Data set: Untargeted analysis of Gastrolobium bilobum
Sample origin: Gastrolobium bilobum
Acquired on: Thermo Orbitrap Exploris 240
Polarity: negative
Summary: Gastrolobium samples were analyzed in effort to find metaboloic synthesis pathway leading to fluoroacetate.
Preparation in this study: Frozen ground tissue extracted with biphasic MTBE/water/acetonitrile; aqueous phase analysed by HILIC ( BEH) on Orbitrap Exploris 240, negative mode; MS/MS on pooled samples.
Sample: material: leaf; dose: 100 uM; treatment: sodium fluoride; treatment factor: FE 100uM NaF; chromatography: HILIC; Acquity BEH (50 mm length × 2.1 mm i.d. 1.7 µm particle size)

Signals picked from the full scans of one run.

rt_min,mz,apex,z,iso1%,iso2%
1.44,421.165,3.4e5,1,19,-
1.44,182.897,1.2e5,-,-,-
1.44,172.830,9.9e4,-,-,-
1.44,126.881,8.9e4,-,-,-
1.44,263.067,7.6e4,-,-,-
1.44,326.903,7.0e4,-,-,-
1.44,248.887,5.6e4,-,-,-
1.44,469.212,5.3e4,-,-,-
1.44,168.836,8.1e4,-,-,-
1.44,482.789,5.8e4,-,-,-
1.44,376.813,9.0e4,-,-,-
1.44,366.857,7.4e4,-,-,-
1.44,307.856,6.2e4,-,-,-
1.45,451.218,1.8e5,1,19,-
1.45,229.000,1.1e5,-,-,-
1.45,299.090,1.1e5,-,-,-
1.45,68.996,1.0e5,-,-,-
1.45,468.209,2.0e5,-,-,-
1.45,326.109,1.8e5,-,-,-
1.45,441.190,8.0e4,-,-,-
1.45,309.119,1.5e5,-,-,-
1.45,99.009,4.5e5,-,-,-
1.45,69.241,1.9e5,-,-,-
1.46,171.066,4.4e5,-,-,-
1.46,403.115,9.2e4,-,-,-
1.46,723.087,5.9e4,-,-,-
1.46,345.096,6.0e5,1,16,31
1.46,147.066,1.9e5,-,-,-
1.46,423.112,1.9e5,-,-,-
1.46,495.147,1.1e5,-,-,-
1.46,175.061,1.1e5,-,-,-
1.46,170.997,9.8e4,-,-,-
1.46,69.352,5.2e4,-,-,-
1.46,355.125,5.2e5,1,18,-
1.46,112.015,5.6e4,-,-,-
1.46,216.088,6.1e4,-,-,-
1.47,358.128,6.3e4,-,-,-
1.47,93.008,4.8e5,-,-,-
1.47,385.147,1.4e5,-,-,-
1.47,273.025,2.1e5,-,-,-
1.47,381.115,1.7e5,-,-,-
1.47,189.858,1.2e5,-,-,-
1.47,342.104,1.2e5,-,-,-
1.47,354.096,5.9e4,-,-,-
1.47,691.150,5.2e4,-,-,-
1.47,165.023,1.1e5,-,-,-
1.47,364.125,1.0e5,-,-,-
1.48,315.086,6.2e4,-,-,-
1.48,669.167,2.6e5,1,35,-
1.48,385.114,1.2e5,1,31,-
1.48,659.138,5.7e5,1,39,35
1.48,355.104,5.1e5,1,18,-
1.48,191.020,4.0e5,-,-,-
1.48,69.241,2.4e5,-,-,-
1.48,230.103,1.5e5,-,-,-
1.48,343.140,1.1e5,-,-,-
1.48,103.004,1.1e5,-,-,-
1.48,223.064,6.1e4,-,-,-
1.48,145.051,5.8e4,-,-,-
1.49,415.234,9.0e4,-,-,-
1.49,388.092,4.0e5,1,19,-
1.49,371.102,2.2e5,-,-,-
1.49,439.089,5.7e4,-,-,-
1.49,361.073,1.4e5,1,27,41
1.49,267.083,2.7e5,-,-,-
1.49,269.031,1.2e5,-,-,-
1.49,286.078,9.0e4,-,-,-
1.49,234.008,5.5e4,-,-,-
1.50,77.004,4.6e5,-,-,-
1.50,306.016,1.1e5,-,-,-
1.50,423.143,9.3e4,-,-,-
1.50,251.021,8.4e4,-,-,-
1.50,190.036,7.6e4,-,-,-
1.50,297.077,7.3e4,-,-,-
1.50,71.014,5.3e4,-,-,-
1.50,450.162,2.8e5,1,28,-
1.50,68.996,1.1e5,-,-,-
1.50,318.081,6.4e4,-,-,-
1.50,297.119,6.2e4,-,-,-
1.50,252.018,5.3e4,-,-,-
1.50,390.108,1.6e5,-,-,-
1.50,240.064,1.0e5,-,-,-
1.50,500.162,6.8e4,-,-,-
1.50,483.173,6.4e4,-,-,-
1.50,436.109,5.3e4,-,-,-
1.51,421.137,1.5e5,-,-,-
1.51,130.051,8.4e4,-,-,-
1.51,363.089,6.3e4,-,-,-
1.51,142.897,5.2e4,-,-,-
1.51,235.082,2.1e5,-,-,-
1.51,98.907,1.2e5,-,-,-
1.51,123.902,1.2e5,-,-,-
1.51,373.117,9.7e4,-,-,-
1.51,125.900,5.7e4,-,-,-
1.51,298.078,5.6e4,-,-,-
1.51,300.076,2.4e5,-,-,-
1.51,483.154,1.2e5,-,-,-
1.51,411.202,8.4e4,-,-,-
1.51,159.887,5.8e4,-,-,-
1.52,719.150,2.9e5,1,28,-
